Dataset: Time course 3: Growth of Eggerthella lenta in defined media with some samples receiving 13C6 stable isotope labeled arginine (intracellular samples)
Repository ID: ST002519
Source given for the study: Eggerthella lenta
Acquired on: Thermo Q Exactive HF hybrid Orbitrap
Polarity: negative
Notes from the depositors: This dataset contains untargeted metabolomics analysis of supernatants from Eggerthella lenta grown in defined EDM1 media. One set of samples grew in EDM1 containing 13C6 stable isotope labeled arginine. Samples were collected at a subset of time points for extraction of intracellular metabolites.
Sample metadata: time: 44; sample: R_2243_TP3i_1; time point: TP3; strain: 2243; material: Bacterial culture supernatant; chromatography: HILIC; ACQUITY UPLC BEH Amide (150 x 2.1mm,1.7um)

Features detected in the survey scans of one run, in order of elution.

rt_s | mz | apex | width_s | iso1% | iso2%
549 | 204.9322 | 1.6e4 | 22 | - | -
550 | 215.8770 | 7.2e4 | 18 | - | -
550 | 174.9562 | 3.8e4 | 34 | - | -
550 | 257.8195 | 3.1e4 | 14 | - | -
550 | 187.8612 | 2.1e4 | 16 | - | -
551 | 194.9060 | 2.1e5 | 19 | - | -
551 | 132.0303 | 7.8e4 | 5 | - | -
551 | 264.8821 | 3.8e4 | 4 | - | -
551 | 96.9602 | 3.5e4 | 54 | - | -
551 | 195.9059 | 3.5e4 | 17 | - | -
551 | 232.9446 | 3.1e4 | 4 | - | -
551 | 113.9890 | 2.4e4 | 24 | - | -
551 | 154.9283 | 1.9e4 | 4 | - | -
551 | 293.1762 | 1.6e4 | 7 | - | -
551 | 146.9277 | 1.5e4 | 21 | - | -
551 | 281.8723 | 1.4e4 | 3 | - | -
551 | 164.9571 | 1.5e5 | 5 | - | -
551 | 78.9589 | 1.1e5 | 4 | - | -
551 | 181.9473 | 7.7e4 | 3 | - | -
551 | 284.9161 | 3.8e4 | 3 | - | -
551 | 153.8686 | 3.5e4 | 15 | - | -
551 | 155.8657 | 2.4e4 | 4 | - | -
552 | 210.9626 | 1.0e5 | 2 | - | -
552 | 216.8539 | 8.8e4 | 4 | - | -
552 | 233.9361 | 8.6e4 | 3 | - | -
552 | 532.8420 | 8.0e4 | 3 | - | -
552 | 161.9137 | 7.8e4 | 4 | - | -
552 | 179.8923 | 5.6e4 | 2 | - | -
552 | 336.8876 | 5.3e4 | 3 | - | -
552 | 88.0405 | 5.1e4 | 12 | - | -
552 | 362.8758 | 4.3e4 | 4 | - | -
552 | 316.8537 | 3.8e4 | 3 | - | -
552 | 198.9180 | 3.4e4 | 3 | - | -
552 | 231.9952 | 3.4e4 | 2 | - | -
552 | 185.9474 | 3.2e4 | 2 | - | -
552 | 217.8542 | 2.4e4 | 2 | - | -
552 | 189.9404 | 2.0e4 | 2 | - | -
552 | 132.9464 | 2.0e4 | 10 | - | -
552 | 143.9520 | 1.9e4 | 3 | - | -
552 | 133.0143 | 1.4e4 | 4 | - | -
552 | 187.9371 | 1.4e4 | 4 | - | -
552 | 117.0424 | 1.3e4 | 26 | - | -
553 | 194.9953 | 1.5e5 | 2 | - | -
553 | 444.8202 | 1.5e5 | 12 | - | -
553 | 296.8203 | 1.1e5 | 3 | - | -
553 | 152.0024 | 9.6e4 | 4 | - | -
553 | 335.8748 | 8.9e4 | 2 | - | -
553 | 289.8693 | 6.6e4 | 3 | - | -
553 | 387.8462 | 6.3e4 | 3 | - | -
553 | 259.8588 | 5.2e4 | 3 | - | -
553 | 166.9751 | 5.1e4 | 8 | - | -
553 | 346.8433 | 4.5e4 | 5 | - | -
553 | 243.8637 | 4.3e4 | 2 | - | -
553 | 334.8801 | 3.4e4 | 11 | - | -
553 | 564.7793 | 3.3e4 | 3 | - | -
553 | 728.7962 | 3.0e4 | 11 | - | -
553 | 428.8568 | 2.7e4 | 11 | - | -
553 | 193.0701 | 1.7e4 | 15 | - | -
553 | 141.0017 | 1.5e4 | 3 | - | -
554 | 111.0200 | 1.6e5 | 27 | - | -
554 | 126.0309 | 1.5e4 | 17 | - | -
554 | 116.0718 | 1.6e5 | 30 | - | -
554 | 684.8321 | 4.8e4 | 8 | - | -
555 | 80.9633 | 4.0e4 | 7 | - | -
555 | 172.1093 | 3.5e4 | 5 | - | -
555 | 639.7669 | 2.2e4 | 7 | - | -
555 | 178.0511 | 1.5e4 | 33 | - | -
555 | 398.8865 | 1.5e4 | 10 | - | -
555 | 512.8234 | 1.8e5 | 8 | - | -
555 | 586.8550 | 1.7e5 | 8 | - | -
555 | 73.2314 | 8.7e4 | 9 | - | -
555 | 414.8463 | 7.2e4 | 8 | - | -
555 | 73.2327 | 6.6e4 | 9 | - | -
555 | 490.8821 | 3.1e4 | 8 | - | -
555 | 267.0118 | 3.0e4 | 3 | - | -
555 | 472.8157 | 2.4e4 | 9 | - | -
555 | 97.7275 | 1.8e4 | 8 | - | -
556 | 158.9254 | 1.2e5 | 9 | - | -
556 | 782.8095 | 2.7e4 | 5 | - | -
556 | 156.0304 | 2.4e4 | 7 | - | -
556 | 97.7257 | 2.1e4 | 9 | - | -
557 | 196.8458 | 4.6e4 | 10 | - | -
557 | 212.0192 | 2.0e4 | 20 | - | -
557 | 277.8616 | 1.9e4 | 7 | - | -
557 | 610.8008 | 8.5e4 | 8 | - | -
557 | 97.2392 | 4.2e4 | 5 | - | -
557 | 195.7156 | 2.3e4 | 7 | - | -
557 | 544.7980 | 2.3e4 | 11 | - | -
557 | 194.1823 | 2.2e4 | 9 | - | -
557 | 80.9749 | 2.0e4 | 10 | - | -
557 | 264.9522 | 1.9e4 | 8 | - | -
557 | 293.1764 | 1.8e4 | 8 | - | -
558 | 194.9383 | 2.2e5 | 10 | - | -
558 | 510.8597 | 2.1e5 | 12 | - | -
558 | 194.9572 | 1.1e5 | 5 | - | -
558 | 292.9043 | 5.9e4 | 9 | - | -
558 | 179.8845 | 5.1e4 | 12 | - | -
558 | 194.9329 | 4.5e4 | 8 | - | -
558 | 96.7013 | 3.9e4 | 7 | - | -
558 | 194.9633 | 3.4e4 | 8 | - | -
558 | 374.8386 | 3.3e4 | 8 | - | -
558 | 176.9447 | 3.1e4 | 6 | - | -
558 | 207.0147 | 2.2e4 | 7 | - | -
558 | 212.1320 | 2.0e4 | 36 | - | -
558 | 137.0244 | 1.6e4 | 8 | - | -
559 | 276.8613 | 1.8e5 | 8 | - | -
559 | 194.9948 | 1.7e5 | 4 | - | -
559 | 194.8946 | 1.6e5 | 3 | - | -
559 | 608.8373 | 1.0e5 | 10 | - | -
559 | 508.9951 | 8.2e4 | 5 | - | -
559 | 90.9875 | 5.9e4 | 10 | - | -
559 | 176.8904 | 4.4e4 | 5 | - | -
559 | 276.8522 | 4.1e4 | 6 | - | -
559 | 608.9204 | 3.9e4 | 3 | - | -
559 | 606.9722 | 3.2e4 | 3 | - | -
559 | 446.8209 | 3.1e4 | 12 | - | -
559 | 180.8999 | 1.8e4 | 6 | - | -
559 | 526.8334 | 1.7e4 | 11 | - | -
559 | 89.0245 | 2.0e5 | 14 | - | -
559 | 198.8934 | 1.5e5 | 12 | - | -
559 | 542.7973 | 8.4e4 | 12 | - | -
559 | 292.8277 | 6.7e4 | 4 | - | -
559 | 357.8357 | 4.0e4 | 6 | - | -
559 | 392.8494 | 3.6e4 | 9 | - | -
559 | 411.0178 | 2.5e4 | 5 | - | -
559 | 439.8180 | 2.5e4 | 10 | - | -
559 | 642.7752 | 2.3e4 | 10 | - | -
559 | 496.8639 | 2.2e4 | 9 | - | -
559 | 640.7741 | 1.9e4 | 9 | - | -
559 | 826.7739 | 1.8e4 | 6 | - | -
559 | 455.8126 | 1.8e4 | 5 | - | -
559 | 330.8797 | 1.7e4 | 6 | - | -
559 | 114.0197 | 1.4e4 | 7 | - | -
560 | 706.8141 | 5.1e4 | 10 | - | -
560 | 98.9561 | 2.1e4 | 11 | - | -
560 | 98.9491 | 2.1e4 | 36 | - | -
560 | 238.8980 | 1.6e4 | 7 | - | -
560 | 213.0736 | 1.5e4 | 11 | - | -
561 | 336.8879 | 1.5e4 | 4 | - | -
561 | 398.0261 | 1.4e4 | 3 | - | -
561 | 331.1739 | 2.4e4 | 3 | - | -
561 | 179.8921 | 1.4e4 | 6 | - | -
563 | 216.8539 | 4.9e4 | 7 | - | -
563 | 134.8947 | 2.9e4 | 7 | - | -
563 | 232.9315 | 1.6e5 | 5 | - | -
563 | 229.9374 | 8.6e4 | 4 | - | -
563 | 188.9419 | 3.5e4 | 5 | - | -
563 | 341.0484 | 3.2e4 | 3 | - | -
563 | 161.9137 | 2.9e4 | 6 | - | -
563 | 194.9056 | 2.5e4 | 7 | - | -
563 | 193.9078 | 1.8e4 | 4 | - | -
564 | 252.0393 | 2.2e5 | 3 | - | -
564 | 96.9517 | 1.9e5 | 5 | - | -
564 | 369.0586 | 1.6e5 | 2 | - | -
564 | 362.8756 | 2.8e4 | 4 | - | -
565 | 309.1320 | 9.4e4 | 2 | - | -
565 | 90.9875 | 5.3e4 | 6 | - | -
565 | 132.0303 | 4.5e4 | 2 | - | -
565 | 137.0356 | 2.7e4 | 4 | - | -
565 | 155.0594 | 7.8e4 | 4 | - | -
565 | 93.0459 | 4.9e4 | 5 | - | -
566 | 695.4411 | 2.0e5 | 3 | 35 | -
566 | 241.0921 | 1.8e5 | 7 | - | -
566 | 328.1741 | 1.1e5 | 3 | - | -
566 | 179.1246 | 1.0e5 | 3 | - | -
566 | 236.1003 | 9.3e4 | 6 | - | -
566 | 132.0797 | 7.7e4 | 3 | - | -
566 | 114.0561 | 7.4e4 | 5 | - | -
566 | 112.0881 | 6.0e4 | 2 | - | -
566 | 91.0196 | 5.8e4 | 18 | - | -
566 | 502.2859 | 5.4e4 | 3 | - | -
566 | 86.8047 | 4.6e4 | 3 | - | -
566 | 369.1983 | 4.5e4 | 7 | - | -
566 | 132.9234 | 4.4e4 | 3 | - | -
566 | 410.2122 | 4.4e4 | 5 | - | -
566 | 209.0814 | 4.0e4 | 4 | - | -
566 | 98.9393 | 3.4e4 | 21 | - | -
567 | 173.7477 | 9.6e4 | 5 | - | -
567 | 172.4646 | 9.6e4 | 5 | - | -
567 | 319.0348 | 3.7e4 | 5 | - | -
567 | 793.4171 | 3.3e4 | 5 | - | -
567 | 584.3244 | 3.2e4 | 6 | - | -
567 | 212.0185 | 2.3e4 | 20 | - | -
568 | 108.0568 | 3.6e4 | 4 | - | -
569 | 105.0194 | 3.9e4 | 12 | - | -
569 | 96.9651 | 3.3e4 | 2 | - | -
569 | 120.0204 | 2.2e4 | 12 | - | -
569 | 160.9356 | 2.0e4 | 5 | - | -
569 | 117.0418 | 1.5e4 | 40 | - | -
570 | 543.1708 | 1.9e5 | 5 | 18 | -
570 | 717.2827 | 4.7e4 | 4 | - | -
570 | 259.0227 | 1.4e4 | 6 | - | -
571 | 165.0405 | 1.2e5 | 14 | - | -
571 | 96.9880 | 8.7e4 | 9 | - | -
571 | 252.0394 | 6.8e4 | 6 | - | -
571 | 217.0580 | 5.8e4 | 6 | - | -
571 | 91.0203 | 5.3e4 | 11 | - | -
571 | 303.1314 | 4.2e4 | 4 | - | -
571 | 815.2602 | 2.6e4 | 4 | - | -
571 | 116.9062 | 1.7e4 | 4 | - | -
571 | 173.0568 | 1.7e4 | 10 | - | -
571 | 188.8879 | 1.4e4 | 20 | - | -
571 | 565.1529 | 3.5e4 | 6 | - | -
572 | 641.1481 | 6.3e4 | 6 | 16 | -
572 | 133.0143 | 4.1e4 | 5 | - | -
572 | 332.0321 | 3.9e4 | 4 | - | -
572 | 663.1301 | 3.1e4 | 6 | - | -
572 | 739.1252 | 2.8e4 | 5 | - | -
572 | 186.9342 | 2.2e4 | 4 | - | -
572 | 334.0774 | 1.9e4 | 7 | - | -
572 | 243.0752 | 1.8e4 | 4 | - | -
573 | 467.0357 | 1.6e5 | 8 | 7 | -
573 | 369.0585 | 1.6e5 | 8 | 8 | -
573 | 489.0180 | 5.7e4 | 8 | - | -
573 | 327.0329 | 4.6e4 | 3 | - | -
573 | 91.0059 | 4.5e4 | 6 | - | -
573 | 272.0656 | 2.7e4 | 13 | - | -
573 | 520.9551 | 1.4e4 | 5 | - | -
573 | 165.0751 | 1.4e4 | 24 | - | -
574 | 132.0303 | 6.6e4 | 12 | - | -
574 | 565.0130 | 4.7e4 | 8 | - | -
574 | 510.9993 | 1.7e4 | 7 | - | -
574 | 761.1077 | 1.4e4 | 7 | - | -
574 | 194.0824 | 1.4e4 | 19 | - | -
574 | 155.0463 | 1.4e4 | 11 | - | -
574 | 174.0885 | 1.9e5 | 5 | 8 | -
574 | 116.0718 | 1.6e5 | 37 | - | -
574 | 293.0636 | 1.2e5 | 8 | 6 | -
574 | 229.0597 | 1.1e5 | 5 | - | -
574 | 263.1728 | 1.0e5 | 3 | - | -
574 | 391.0408 | 9.6e4 | 9 | - | -
574 | 134.0473 | 6.4e4 | 96 | - | -
574 | 132.0798 | 4.7e4 | 3 | - | -
574 | 214.0053 | 3.7e4 | 5 | - | -
574 | 187.0180 | 3.1e4 | 4 | - | -
574 | 132.0666 | 3.1e4 | 5 | - | -
574 | 363.0977 | 2.7e4 | 4 | - | -
574 | 316.0218 | 2.2e4 | 4 | - | -
574 | 216.0603 | 1.9e4 | 3 | - | -
574 | 390.9010 | 1.8e4 | 16 | - | -
574 | 422.9780 | 1.6e4 | 7 | - | -
574 | 154.9283 | 1.4e4 | 19 | - | -
574 | 78.9463 | 1.3e4 | 14 | - | -
575 | 164.9571 | 2.1e5 | 19 | - | -
575 | 292.9238 | 2.0e5 | 21 | - | -
575 | 277.0131 | 7.5e4 | 5 | - | -
575 | 231.0080 | 5.9e4 | 5 | - | -
575 | 328.9846 | 5.2e4 | 6 | - | -
575 | 198.9179 | 4.4e4 | 10 | - | -
575 | 586.9949 | 3.8e4 | 6 | - | -
575 | 132.9463 | 3.8e4 | 12 | - | -
575 | 365.0978 | 3.5e4 | 5 | - | -
575 | 404.1006 | 3.3e4 | 3 | - | -
575 | 227.0708 | 3.2e4 | 3 | - | -
575 | 272.0107 | 2.9e4 | 4 | - | -
575 | 174.9470 | 2.9e4 | 5 | - | -
575 | 417.0696 | 2.7e4 | 7 | - | -
575 | 361.0512 | 2.0e4 | 8 | - | -
575 | 293.1762 | 1.9e4 | 12 | - | -
575 | 254.9135 | 1.9e4 | 4 | - | -
575 | 557.0689 | 1.6e4 | 6 | - | -
575 | 413.0226 | 1.5e4 | 12 | - | -
575 | 367.0934 | 1.5e4 | 5 | - | -
575 | 706.9544 | 1.4e4 | 7 | - | -
575 | 84.0092 | 1.3e4 | 8 | - | -
576 | 118.0510 | 2.2e5 | 5 | - | -
576 | 314.9058 | 1.7e5 | 21 | - | -
576 | 117.9287 | 1.4e5 | 9 | - | -
576 | 88.0405 | 3.1e4 | 26 | - | -
576 | 608.9771 | 2.0e4 | 7 | - | -
576 | 196.9509 | 2.0e4 | 18 | - | -
576 | 134.9434 | 1.7e4 | 12 | - | -
576 | 237.0842 | 1.6e4 | 11 | - | -
576 | 304.9680 | 1.5e4 | 4 | - | -
576 | 343.9952 | 1.4e4 | 6 | - | -
576 | 419.0650 | 1.4e4 | 6 | - | -
576 | 222.0444 | 1.3e4 | 9 | - | -
577 | 380.9563 | 2.6e4 | 7 | - | -
577 | 85.0044 | 1.9e4 | 11 | - | -
578 | 89.0245 | 2.1e5 | 10 | - | -
578 | 480.9338 | 3.4e4 | 9 | - | -
578 | 346.8431 | 2.6e4 | 20 | - | -
578 | 147.0300 | 2.4e4 | 15 | - | -
578 | 240.0008 | 1.6e4 | 10 | - | -
579 | 117.9287 | 1.9e5 | 3 | - | -
579 | 118.0511 | 1.7e5 | 6 | - | -
579 | 280.0433 | 6.1e4 | 4 | - | -
579 | 382.9567 | 5.1e4 | 8 | - | -
579 | 132.8679 | 2.6e4 | 19 | - | -
579 | 96.9609 | 8.5e4 | 4 | - | -
579 | 114.9341 | 7.7e4 | 27 | - | -
579 | 90.9337 | 7.0e4 | 11 | - | -
579 | 96.9864 | 6.1e4 | 10 | - | -
579 | 279.0134 | 3.6e4 | 10 | - | -
579 | 289.0335 | 3.3e4 | 5 | - | -
579 | 92.9291 | 2.8e4 | 9 | - | -
579 | 384.9520 | 2.3e4 | 9 | - | -
579 | 502.9158 | 1.7e4 | 7 | - | -
580 | 192.9290 | 1.5e5 | 10 | - | -
580 | 146.9236 | 1.1e5 | 9 | - | -
580 | 118.9269 | 4.4e4 | 27 | - | -
580 | 330.9851 | 2.3e4 | 8 | - | -
580 | 281.0090 | 1.7e4 | 9 | - | -
581 | 412.8829 | 8.8e4 | 20 | - | -
581 | 148.9189 | 4.9e4 | 10 | - | -
581 | 88.9881 | 1.9e4 | 14 | - | -
581 | 148.9391 | 1.8e4 | 12 | - | -
581 | 262.9732 | 1.4e4 | 3 | - | -
582 | 116.9510 | 2.2e4 | 18 | - | -
582 | 154.9051 | 1.8e4 | 14 | - | -
583 | 96.9732 | 2.5e4 | 8 | - | -
583 | 200.8904 | 1.8e4 | 12 | - | -
583 | 284.9162 | 4.2e4 | 20 | - | -
583 | 210.9627 | 3.9e4 | 14 | - | -
583 | 444.8203 | 2.6e4 | 15 | - | -
583 | 296.8719 | 2.6e4 | 13 | - | -
583 | 91.0004 | 2.1e4 | 30 | - | -
583 | 510.8598 | 1.7e4 | 19 | - | -
583 | 231.9213 | 1.6e4 | 10 | - | -
583 | 554.8235 | 1.3e4 | 10 | - | -
584 | 357.0437 | 6.8e4 | 4 | - | -
584 | 231.9182 | 1.8e4 | 14 | - | -
584 | 446.8208 | 1.8e4 | 14 | - | -
584 | 165.0194 | 1.6e4 | 15 | - | -
584 | 162.9139 | 1.4e4 | 11 | - | -
585 | 98.0249 | 1.1e5 | 42 | - | -
585 | 362.8758 | 4.8e4 | 22 | 27 | -
585 | 91.0191 | 4.5e4 | 13 | - | -
585 | 129.0194 | 3.8e4 | 20 | - | -
585 | 231.8651 | 2.4e4 | 17 | - | -
585 | 299.9194 | 1.4e4 | 14 | - | -
585 | 368.8252 | 1.3e4 | 19 | - | -
585 | 96.9603 | 1.4e5 | 10 | - | -
585 | 248.9221 | 1.1e5 | 16 | - | -
585 | 197.8951 | 8.5e4 | 17 | - | -
585 | 178.8844 | 7.0e4 | 16 | - | -
585 | 198.8946 | 4.6e4 | 14 | - | -
585 | 194.9006 | 3.7e4 | 7 | - | -
585 | 532.8423 | 2.7e4 | 18 | - | -
585 | 231.9941 | 2.5e4 | 19 | - | -
585 | 662.1035 | 2.2e4 | 4 | - | -
585 | 390.8708 | 2.1e4 | 29 | - | -
585 | 348.8436 | 2.1e4 | 14 | - | -
585 | 195.9059 | 2.1e4 | 15 | - | -
585 | 134.8653 | 1.9e4 | 17 | - | -
585 | 456.8470 | 1.5e4 | 14 | - | -
585 | 231.9449 | 1.5e4 | 10 | - | -
586 | 678.0968 | 4.0e4 | 3 | - | -
586 | 98.9740 | 2.5e4 | 15 | - | -
586 | 264.8822 | 1.8e4 | 14 | - | -
587 | 89.0245 | 1.9e5 | 9 | - | -
587 | 145.9237 | 7.5e4 | 25 | - | -
587 | 136.8917 | 2.7e4 | 11 | - | -
587 | 253.0326 | 2.0e4 | 5 | - | -
587 | 266.8824 | 1.7e4 | 14 | - | -
588 | 194.9006 | 3.8e4 | 9 | - | -
588 | 149.9369 | 2.3e4 | 28 | - | -
588 | 318.8540 | 1.4e4 | 11 | - | -
588 | 193.9269 | 2.3e4 | 14 | - | -
589 | 112.9374 | 1.8e5 | 3 | - | -
589 | 181.9473 | 4.6e4 | 14 | - | -
589 | 213.8800 | 4.0e4 | 13 | - | -
589 | 294.8716 | 3.5e4 | 15 | - | -
589 | 61.9970 | 3.2e4 | 18 | - | -
589 | 259.8588 | 1.7e4 | 12 | - | -
590 | 434.8649 | 3.7e4 | 19 | - | -
590 | 316.8537 | 3.7e4 | 13 | - | -
590 | 414.8311 | 1.7e4 | 13 | - | -
590 | 466.8022 | 1.6e4 | 4 | - | -
590 | 270.9889 | 1.6e4 | 4 | - | -
591 | 146.9661 | 1.5e5 | 11 | - | -
591 | 194.9060 | 1.2e5 | 23 | - | -
591 | 161.9138 | 9.7e4 | 11 | - | -
591 | 336.8878 | 6.3e4 | 19 | - | -
591 | 237.8978 | 4.5e4 | 16 | - | -
591 | 179.8923 | 3.8e4 | 13 | - | -
591 | 387.0545 | 3.1e4 | 4 | - | -
591 | 232.9447 | 2.9e4 | 14 | - | -
591 | 153.8687 | 2.4e4 | 7 | - | -
592 | 217.8542 | 2.0e4 | 11 | - | -
592 | 177.9032 | 1.5e4 | 12 | - | -
593 | 90.9884 | 4.6e4 | 9 | - | -
593 | 115.9446 | 1.6e4 | 14 | - | -
594 | 358.9760 | 1.4e5 | 3 | - | -
594 | 456.9540 | 5.8e4 | 3 | - | -
594 | 434.9709 | 5.0e4 | 3 | - | -
594 | 340.9406 | 2.9e4 | 3 | - | -
594 | 390.9135 | 2.4e4 | 3 | - | -
594 | 380.9581 | 2.0e4 | 3 | - | -
594 | 328.9864 | 1.7e4 | 3 | - | -
594 | 338.9421 | 2.1e5 | 4 | - | -
594 | 260.9987 | 1.4e5 | 4 | - | -
594 | 99.9259 | 9.3e4 | 25 | - | -
594 | 151.9845 | 7.2e4 | 3 | - | -
594 | 589.0967 | 6.6e4 | 3 | - | -
594 | 251.9098 | 5.2e4 | 4 | - | -
594 | 429.0284 | 2.6e4 | 3 | - | -
594 | 179.0562 | 2.6e4 | 3 | - | -
594 | 191.0199 | 1.6e4 | 4 | - | -
594 | 392.9138 | 1.5e4 | 3 | - | -
